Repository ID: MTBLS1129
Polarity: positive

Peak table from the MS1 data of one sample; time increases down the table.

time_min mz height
4.17 620.564 3.2e4
4.17 544.476 3.1e4
4.17 544.616 3.0e4
4.17 642.371 2.9e4
4.17 540.906 2.6e4
4.17 633.366 1.9e4
4.17 634.723 6.5e4
4.17 762.669 6.4e4
4.17 549.772 6.2e4
4.17 549.923 6.0e4
4.17 550.623 5.7e4
4.17 642.231 5.6e4
4.17 639.557 5.6e4
4.17 753.464 5.5e4
4.17 635.389 5.2e4
4.17 753.071 5.1e4
4.17 761.878 4.8e4
4.17 762.865 4.7e4
4.17 637.401 4.7e4
4.17 762.269 4.6e4
4.17 947.338 4.5e4
4.17 550.773 4.3e4
4.17 763.462 4.3e4
4.17 947.586 4.2e4
4.17 557.472 4.2e4
4.17 557.056 4.0e4
4.17 948.576 3.9e4
4.17 642.721 3.9e4
4.17 635.075 3.8e4
4.17 550.336 3.8e4
4.17 550.069 3.4e4
4.17 551.048 3.4e4
4.17 556.488 3.3e4
4.17 641.227 3.2e4
4.17 761.275 3.2e4
4.17 549.074 3.0e4
4.17 547.478 3.0e4
4.17 629.053 2.8e4
4.18 770.283 6.4e4
4.18 771.476 6.1e4
4.18 644.740 6.1e4
4.18 770.480 6.0e4
4.18 556.912 5.9e4
4.18 555.927 5.6e4
4.18 770.684 5.1e4
4.18 642.078 5.1e4
4.18 556.205 5.0e4
4.18 556.624 5.0e4
4.18 640.218 4.8e4
4.18 557.619 4.6e4
4.18 553.767 4.5e4
4.18 958.340 4.4e4
4.18 771.076 4.3e4
4.18 642.890 4.1e4
4.18 771.672 4.0e4
4.18 549.625 3.9e4
4.18 647.227 3.9e4
4.18 563.348 3.7e4
4.18 647.377 3.5e4
4.18 959.584 3.4e4
4.18 555.641 3.3e4
4.18 560.619 3.3e4
4.18 551.189 3.2e4
4.18 770.082 2.9e4
4.18 551.334 2.8e4
4.18 557.771 2.7e4
4.18 649.879 2.6e4
4.18 547.196 2.4e4
4.18 641.718 2.4e4
4.18 634.577 2.1e4
4.18 656.227 2.0e4
4.18 652.083 6.0e4
4.18 563.206 5.8e4
4.18 780.077 5.6e4
4.18 562.644 5.5e4
4.18 779.287 5.4e4
4.18 780.279 5.4e4
4.18 779.086 5.2e4
4.18 561.790 4.9e4
4.18 561.644 4.8e4
4.18 654.728 4.5e4
4.18 563.771 4.5e4
4.18 656.739 4.4e4
4.18 649.732 4.3e4
4.18 562.780 4.2e4
4.18 649.581 4.1e4
4.18 561.932 4.0e4
4.18 568.229 3.9e4
4.18 559.776 3.8e4
4.18 779.881 3.5e4
4.18 969.348 3.5e4
4.18 781.273 3.4e4
4.18 560.770 3.3e4
4.18 566.346 3.3e4
4.18 970.841 3.3e4
4.18 789.283 3.2e4
4.18 657.087 3.1e4
4.18 970.593 3.1e4
4.18 552.926 3.1e4
4.18 651.229 3.1e4
4.18 555.781 2.9e4
4.18 657.570 2.9e4
4.18 570.202 2.9e4
4.18 648.226 2.5e4
4.18 661.885 2.2e4
4.18 564.474 2.0e4
4.18 567.625 2.0e4
4.19 562.494 6.3e4
4.19 569.349 6.2e4
4.19 568.933 6.0e4
4.19 567.937 5.3e4
4.19 668.089 5.2e4
4.19 574.786 5.2e4
4.19 569.205 5.1e4
4.19 569.634 4.9e4
4.19 788.879 4.8e4
4.19 568.083 4.8e4
4.19 659.923 4.5e4
4.19 788.092 4.4e4
4.19 568.494 4.4e4
4.19 657.730 4.2e4
4.19 569.918 4.1e4
4.19 796.701 4.0e4
4.19 664.241 4.0e4
4.19 789.085 3.9e4
4.19 575.492 3.9e4
4.19 563.915 3.8e4
4.19 563.625 3.8e4
4.19 572.638 3.8e4
4.19 572.784 3.7e4
4.19 666.753 3.7e4
4.19 969.603 3.7e4
4.19 661.732 3.5e4
4.19 779.487 3.5e4
4.19 780.479 3.5e4
4.19 664.903 3.4e4
4.19 980.603 3.3e4
4.19 562.915 3.3e4
4.19 665.073 3.2e4
4.19 565.930 3.2e4
4.19 788.291 3.1e4
4.19 797.491 3.0e4
4.19 991.610 2.9e4
4.19 574.362 2.8e4
4.19 981.846 2.7e4
4.19 788.684 2.6e4
4.19 790.075 2.5e4
4.19 572.354 2.3e4
4.19 570.329 2.1e4
4.19 658.383 2.1e4
4.19 780.872 1.9e4
4.19 581.926 5.4e4
4.19 666.922 5.1e4
4.19 575.216 4.8e4
4.19 581.087 4.8e4
4.19 797.889 4.6e4
4.19 575.924 4.6e4
4.19 581.507 4.6e4
4.19 796.899 4.5e4
4.19 576.483 4.3e4
4.19 580.795 4.2e4
4.19 668.909 3.5e4
4.19 797.095 3.5e4
4.19 668.407 3.4e4
4.19 787.888 3.4e4
4.19 574.508 3.3e4
4.19 582.354 3.2e4
4.19 980.348 3.2e4
4.19 798.091 2.9e4
4.19 578.483 2.8e4
4.19 574.085 2.8e4
4.19 674.096 2.7e4
4.19 671.744 2.6e4
4.19 805.900 2.6e4
4.19 663.238 2.5e4
4.19 579.484 2.3e4
4.19 669.387 2.1e4
4.20 581.790 6.2e4
4.20 581.218 6.2e4
4.20 674.256 5.3e4
4.20 667.578 5.3e4
4.20 588.220 4.9e4
4.20 681.765 4.7e4
4.20 588.505 4.2e4
4.20 578.785 4.1e4
4.20 582.782 4.1e4
4.20 683.254 4.1e4
4.20 675.745 4.1e4
4.20 675.914 4.0e4
4.20 797.685 3.9e4
4.20 582.214 3.9e4
4.20 683.416 3.8e4
4.20 806.693 3.7e4
4.20 586.801 3.7e4
4.20 587.092 3.6e4
4.20 805.703 3.6e4
4.20 805.503 3.5e4
4.20 815.503 3.3e4
4.20 674.916 3.3e4
4.20 574.235 3.2e4
4.20 590.799 3.2e4
4.20 588.644 3.2e4
4.20 580.942 3.1e4
4.20 814.505 3.0e4
4.20 576.632 3.0e4
4.20 578.086 2.8e4
4.20 814.308 2.8e4
4.20 681.928 2.7e4
4.20 584.792 2.4e4
4.20 678.752 2.4e4
4.20 807.492 2.4e4
4.20 806.893 2.4e4
4.20 815.705 2.4e4
4.20 589.636 1.9e4
4.20 798.477 1.8e4
4.20 680.395 1.5e4
4.20 593.949 6.4e4
4.20 587.510 6.4e4
4.20 594.651 5.9e4
4.20 587.798 5.8e4
4.20 594.509 5.6e4
4.20 582.077 5.5e4
4.20 682.422 5.2e4
4.20 588.360 5.1e4
4.20 689.760 5.0e4
4.20 594.798 4.9e4
4.20 681.600 4.7e4
4.20 586.948 4.6e4
4.20 689.927 4.4e4
4.20 594.082 4.2e4
4.20 593.655 4.0e4
4.20 587.946 3.7e4
4.20 690.103 3.7e4
4.20 580.511 3.4e4
4.20 587.366 3.4e4
4.20 690.753 3.2e4
4.20 594.362 3.2e4
4.20 588.929 3.2e4
4.20 815.298 2.9e4
4.20 686.259 2.9e4
4.20 824.102 2.9e4
4.20 688.935 2.8e4
4.20 595.218 2.7e4
4.20 823.314 2.7e4
4.20 824.312 2.5e4
4.20 814.717 2.5e4
4.20 815.102 2.4e4
4.20 600.515 2.3e4
4.20 683.586 2.3e4
4.20 592.950 2.3e4
4.20 806.292 2.2e4
4.20 596.951 2.1e4
4.20 676.735 2.1e4
4.20 690.922 2.0e4
4.20 816.495 2.0e4
4.20 598.495 1.5e4
4.21 600.232 5.8e4
4.21 600.802 5.5e4
4.21 600.654 4.7e4
4.21 593.099 4.1e4
4.21 689.105 4.1e4
4.21 599.950 4.0e4
4.21 697.096 3.5e4
4.21 605.960 3.4e4
4.21 599.665 3.2e4
4.21 597.648 3.1e4
4.21 599.524 3.0e4
4.21 601.647 2.7e4
4.21 594.224 2.7e4
4.21 696.275 2.7e4
4.21 595.360 2.4e4
4.21 832.909 2.4e4
4.21 696.933 2.4e4
4.21 601.498 2.4e4
4.21 697.928 2.4e4
4.21 833.106 2.4e4
4.21 599.808 2.4e4
4.21 599.379 2.2e4
4.21 591.643 2.2e4
4.21 603.941 2.2e4
4.21 604.082 2.1e4
4.21 832.113 2.1e4
4.21 603.648 2.0e4
4.21 604.651 1.9e4
4.21 833.306 1.6e4
4.21 603.102 1.3e4
4.21 600.091 5.2e4
4.21 606.523 4.8e4
4.21 612.809 4.8e4
4.21 607.229 4.1e4
4.21 607.088 3.7e4
4.21 600.372 3.6e4
4.21 605.668 3.4e4
4.21 704.603 3.3e4
4.21 703.775 2.9e4
4.21 612.110 2.9e4
4.21 606.957 2.9e4
4.21 607.374 2.9e4
4.21 606.807 2.8e4
4.21 703.616 2.6e4
4.21 712.762 2.5e4
4.21 606.232 2.5e4
4.21 607.653 2.2e4
4.21 606.107 2.1e4
4.21 593.248 2.1e4
4.21 601.223 2.1e4
4.21 841.912 1.9e4
4.21 710.947 1.8e4
4.21 113.963 1.7e4
4.21 840.924 1.7e4
4.21 601.798 1.7e4
4.21 610.375 1.6e4
4.21 832.712 1.5e4
4.21 613.959 1.4e4
4.21 840.720 1.3e4
4.21 704.115 1.3e4
4.21 609.955 1.3e4
4.21 471.182 1.3e4
4.21 610.956 1.3e4
4.21 614.504 1.2e4
4.22 612.667 4.7e4
4.22 618.963 4.0e4
4.22 606.376 3.9e4
4.22 613.661 3.3e4
4.22 605.808 3.1e4
4.22 611.958 3.0e4
4.22 619.811 3.0e4
4.22 711.775 2.9e4
4.22 613.234 2.4e4
4.22 719.279 2.2e4
4.22 711.122 2.1e4
4.22 613.107 2.1e4
4.22 612.257 2.0e4
4.22 614.086 1.8e4
4.22 712.600 1.7e4
4.22 615.812 1.7e4
4.22 625.111 1.7e4
4.22 611.816 1.5e4
4.22 849.727 1.4e4
4.22 619.382 1.3e4
4.22 718.623 1.3e4
4.22 719.937 1.2e4
4.22 622.817 1.2e4
4.22 616.959 9.4e3
4.22 615.507 9.3e3
4.22 718.780 9.2e3
4.23 619.104 3.0e4
4.23 619.666 2.9e4
4.23 619.246 2.6e4
4.23 625.957 2.5e4
4.23 618.812 2.5e4
4.23 625.245 2.4e4
4.23 625.530 2.1e4
4.23 619.525 2.0e4
4.23 631.823 1.8e4
4.23 625.818 1.8e4
4.23 624.681 1.7e4
4.23 626.098 1.7e4
4.23 726.446 1.7e4
4.23 718.447 1.5e4
4.23 624.827 1.5e4
4.23 626.814 1.5e4
4.23 618.540 1.3e4
4.23 622.658 1.3e4
4.23 631.970 1.2e4
4.23 726.281 1.2e4
4.23 620.092 1.2e4
4.23 859.321 1.2e4
4.23 733.786 1.2e4
4.23 858.533 1.1e4
4.23 631.126 1.1e4
4.23 725.622 9.6e3
4.23 867.342 9.1e3
4.23 631.540 1.9e4
4.23 632.534 1.6e4
4.23 630.972 1.5e4
4.23 632.243 1.4e4
4.23 638.675 1.4e4
4.23 632.387 1.3e4
4.23 741.293 1.1e4
4.23 733.954 1.1e4
4.23 638.820 9.9e3
4.23 632.105 9.1e3
4.23 637.402 7.7e3
4.24 637.975 1.5e4
4.24 644.399 1.1e4
4.24 638.109 1.0e4
4.24 644.828 1.0e4
4.24 631.391 9.8e3
4.24 644.964 9.6e3
4.24 741.120 9.1e3
4.24 644.256 9.0e3
4.24 643.698 8.2e3
4.24 643.549 8.0e3
4.24 637.276 7.9e3
4.24 643.977 7.8e3
4.24 566.476 7.7e3
4.24 650.556 7.2e3
4.24 748.458 6.8e3
4.24 639.390 6.7e3
